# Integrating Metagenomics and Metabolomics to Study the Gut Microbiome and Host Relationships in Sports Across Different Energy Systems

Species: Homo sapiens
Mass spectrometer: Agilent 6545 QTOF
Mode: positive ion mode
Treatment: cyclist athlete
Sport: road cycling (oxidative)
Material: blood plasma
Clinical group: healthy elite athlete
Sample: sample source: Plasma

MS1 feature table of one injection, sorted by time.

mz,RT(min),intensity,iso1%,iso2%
807.631,14.40,2.9e3,-,-
438.379,14.40,2.5e3,41,-
587.513,14.40,2.4e3,-,-
280.235,14.40,2.1e3,-,-
800.539,14.40,2.0e3,65,-
740.561,14.40,2.0e3,-,-
832.636,14.40,1.9e3,-,-
72.937,14.40,1.8e3,-,-
725.550,14.40,1.7e3,-,-
789.560,14.40,1.5e3,-,-
823.639,14.40,1.5e3,-,-
96.938,14.40,1.5e3,-,-
283.174,14.40,1.4e3,-,-
788.727,14.40,1.3e3,-,-
449.363,14.42,5.8e3,37,-
468.384,14.42,2.5e3,-,-
195.122,14.42,2.5e3,-,-
485.358,14.42,1.5e3,-,-
878.464,14.42,1.5e3,-,-
799.636,14.42,1.4e3,-,-
933.506,14.42,1.3e3,-,-
467.373,14.43,7.8e3,-,-
436.189,14.43,2.5e3,-,-
101.060,14.43,1.9e3,-,-
457.368,14.43,1.7e3,-,-
620.495,14.43,1.6e3,-,-
524.452,14.43,1.4e3,-,-
617.476,14.43,1.3e3,-,-
420.216,14.45,9.2e3,22,-
121.028,14.45,6.3e3,-,-
296.128,14.45,4.1e3,-,-
513.356,14.45,2.9e3,-,-
121.039,14.45,2.4e3,-,-
298.365,14.45,2.0e3,-,-
393.320,14.45,1.6e3,-,-
437.192,14.45,1.3e3,-,-
355.070,14.47,6.5e3,-,-
57.935,14.47,4.7e3,-,-
885.500,14.47,2.5e3,-,-
587.425,14.47,2.3e3,-,-
